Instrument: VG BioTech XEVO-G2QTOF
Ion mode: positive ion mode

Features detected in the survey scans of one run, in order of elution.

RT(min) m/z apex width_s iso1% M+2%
2.42 147.041 2.1e2 5 - -
2.42 169.980 1.8e2 7 - -
2.42 217.159 1.3e2 3 - -
2.44 177.053 4.5e2 6 - -
2.44 138.054 4.2e2 7 - -
2.44 356.162 3.8e2 5 - -
2.44 335.108 1.9e2 8 - -
2.44 307.130 1.6e2 5 - -
2.44 202.951 1.3e2 5 - -
2.44 129.052 1.3e2 10 - -
2.47 274.104 5.7e2 6 - -
2.47 676.161 5.5e2 7 - -
2.47 141.955 3.2e2 5 - -
2.47 158.080 2.6e2 4 - -
2.47 155.071 1.7e2 5 - -
2.47 337.092 1.5e2 14 - -
2.47 708.181 1.3e2 6 - -
2.48 283.162 3.8e2 4 - -
2.48 691.186 3.2e2 5 - -
2.48 131.069 2.1e2 3 - -
2.48 167.074 1.8e2 9 - -
2.48 677.180 1.7e2 6 - -
2.48 143.071 1.7e2 5 - -
2.48 371.103 1.5e2 7 - -
2.48 663.186 1.4e2 10 - -
2.49 171.992 2.2e2 17 - -
2.49 193.069 2.1e2 6 - -
2.49 676.184 2.1e2 8 - -
2.49 145.058 2.0e2 6 - -
2.49 409.147 1.3e2 7 - -
2.50 515.124 8.0e2 11 - -
2.50 659.142 7.1e2 6 - -
2.50 705.161 4.5e2 3 46 -
2.50 186.955 2.5e2 9 - -
2.50 340.175 1.6e2 3 - -
2.50 143.039 1.5e2 4 - -
2.50 113.962 1.5e2 7 - -
2.50 141.087 1.4e2 3 - -
2.50 251.197 1.4e2 7 - -
2.51 158.118 5.3e2 5 - -
2.51 158.002 5.3e2 8 - -
2.51 219.047 2.5e2 7 - -
2.51 625.818 2.0e2 7 - -
2.51 127.109 1.9e2 4 - -
2.51 239.092 1.7e2 3 - -
2.52 298.163 3.8e2 3 - -
2.52 128.947 1.9e2 8 - -
2.52 387.195 1.8e2 4 - -
2.52 147.045 1.7e2 3 - -
2.53 194.114 3.4e2 4 - -
2.53 689.176 2.5e2 4 - -
2.53 518.140 1.8e2 6 - -
2.54 449.144 6.3e2 6 - -
2.54 171.100 4.4e2 8 - -
2.54 178.050 2.1e2 3 - -
2.54 379.205 1.5e2 4 - -
2.54 708.151 1.4e2 3 - -
2.55 145.049 2.8e2 3 - -
2.55 121.063 2.4e2 7 - -
2.55 355.150 1.5e2 6 - -
2.55 224.096 1.3e2 3 - -
2.56 281.103 5.4e2 6 - -
2.56 547.192 5.2e2 4 - -
2.56 295.104 4.5e2 6 - -
2.56 209.154 4.4e2 4 - -
2.56 213.076 3.1e2 5 - -
2.56 155.068 2.8e2 4 - -
2.56 235.147 2.6e2 6 - -
2.56 187.096 1.6e2 6 - -
2.56 188.035 1.5e2 6 - -
2.57 418.233 6.1e2 4 - -
2.57 135.101 5.3e2 4 - -
2.57 121.066 4.9e2 5 - -
2.57 181.100 4.2e2 6 - -
2.57 456.145 2.1e2 4 - -
2.57 141.955 1.8e2 5 - -
2.57 365.140 1.4e2 4 - -
2.57 195.067 1.3e2 9 - -
2.61 169.122 2.9e2 7 - -
2.61 474.171 2.9e2 4 - -
2.61 141.090 2.0e2 6 - -
2.61 303.139 1.5e2 6 - -
2.61 127.075 3.0e2 7 - -
2.61 153.088 2.9e2 3 - -
2.61 518.133 2.4e2 6 - -
2.61 182.079 1.6e2 8 - -
2.61 726.221 1.6e2 6 - -
2.62 499.127 3.4e2 5 - -
2.62 706.260 2.1e2 6 - -
2.62 170.081 2.1e2 5 - -
2.62 115.078 1.7e2 4 - -
2.62 181.091 1.6e2 7 - -
2.62 261.060 4.5e2 3 - -
2.62 539.184 1.7e2 2 - -
2.62 151.072 1.5e2 13 - -
2.62 265.154 1.4e2 4 - -
2.62 375.101 1.2e2 5 - -
2.63 361.129 2.7e2 2 - -
2.63 201.038 2.2e2 3 - -
2.63 711.213 2.1e2 5 - -
2.63 125.096 1.6e2 4 - -
2.63 199.987 1.6e2 7 - -
2.63 474.110 1.3e2 3 - -
2.64 691.197 5.9e2 3 - -
2.64 115.074 3.6e2 2 - -
2.64 691.174 2.8e2 6 - -
2.64 477.178 2.7e2 2 - -
2.64 447.130 2.6e2 5 - -
2.64 141.958 2.4e2 10 - -
2.64 443.233 2.4e2 2 - -
2.64 153.091 2.4e2 2 - -
2.64 143.105 2.3e2 3 - -
2.64 318.100 1.7e2 2 - -
2.64 154.087 1.6e2 14 - -
2.64 117.089 1.3e2 3 - -
2.64 516.103 1.2e2 9 - -
2.64 404.229 4.3e2 2 - -
2.64 172.097 3.4e2 5 - -
2.64 151.111 3.2e2 3 - -
2.64 363.106 2.9e2 4 - -
2.64 240.083 2.3e2 3 - -
2.64 169.976 2.1e2 30 - -
2.64 169.085 1.8e2 3 - -
2.64 341.054 1.6e2 2 - -
2.64 101.096 1.4e2 3 - -
2.65 137.059 4.5e2 8 - -
2.65 143.108 3.8e2 5 - -
2.65 99.080 2.0e2 26 - -
2.65 273.057 1.8e2 2 - -
2.65 130.006 1.3e2 5 - -
2.65 229.151 1.2e2 10 - -
2.66 334.150 5.7e2 4 - -
2.66 705.162 3.8e2 5 - -
2.66 312.154 2.3e2 5 - -
2.66 517.151 2.2e2 4 - -
2.66 139.040 1.9e2 19 - -
2.67 193.133 7.1e2 5 - -
2.67 710.205 6.7e2 11 - -
2.67 165.090 5.4e2 4 - -
2.67 496.231 3.6e2 5 - -
2.67 221.085 3.2e2 4 - -
2.67 708.178 2.3e2 7 - -
2.67 689.186 1.6e2 6 - -
2.67 155.104 1.3e2 7 - -
2.67 113.962 1.2e2 7 - -
2.69 145.028 7.4e2 5 - -
2.69 1117.209 7.1e2 5 - -
2.69 325.089 7.0e2 8 - -
2.69 1116.216 5.4e2 3 - -
2.69 747.140 2.6e2 8 - -
2.69 157.047 2.3e2 7 - -
2.69 499.192 2.0e2 10 - -
2.69 726.233 1.4e2 15 - -
2.69 763.105 1.4e2 8 - -
2.70 325.096 3.9e2 7 - -
2.70 400.156 3.8e2 7 - -
2.70 288.013 2.9e2 5 - -
2.70 110.019 2.5e2 8 - -
2.70 151.038 1.4e2 5 - -
2.74 207.136 4.3e2 8 - -
2.74 207.102 2.8e2 10 - -
2.74 351.068 1.5e2 9 - -
2.76 517.137 7.7e2 9 - -
2.76 158.116 3.2e2 6 - -
2.76 185.118 2.0e2 18 - -
2.76 690.249 1.3e2 6 - -
2.77 331.115 4.9e2 5 - -
2.77 150.053 3.3e2 3 - -
2.77 95.086 2.7e2 4 - -
2.77 273.059 2.5e2 12 - -
2.77 127.037 2.4e2 12 - -
2.77 335.122 2.2e2 9 - -
2.77 185.112 2.0e2 11 - -
2.77 141.090 1.6e2 18 - -
2.77 197.076 1.5e2 9 - -
2.77 488.129 1.3e2 3 - -
2.79 213.075 6.9e2 4 - -
2.79 674.163 3.2e2 7 - -
2.79 167.070 3.0e2 14 - -
2.79 145.049 2.3e2 12 - -
2.79 162.055 1.8e2 4 - -
2.80 196.059 6.3e2 4 - -
2.80 674.144 5.9e2 4 - -
2.80 707.172 5.5e2 7 - -
2.80 121.064 4.8e2 7 - -
2.80 675.156 2.5e2 15 - -
2.80 209.089 2.1e2 6 - -
2.80 456.157 1.3e2 15 - -
2.82 146.060 7.3e2 6 - -
2.82 407.123 2.6e2 8 - -
2.82 612.158 2.0e2 10 - -
2.82 676.179 1.9e2 7 - -
2.82 676.155 1.8e2 7 - -
2.82 249.119 1.8e2 6 - -
2.82 164.068 1.7e2 9 - -
2.84 458.241 4.3e2 6 - -
2.84 105.068 1.5e2 9 - -
2.84 529.135 1.5e2 9 - -
2.88 693.195 4.9e2 13 - -
2.88 689.174 2.8e2 9 - -
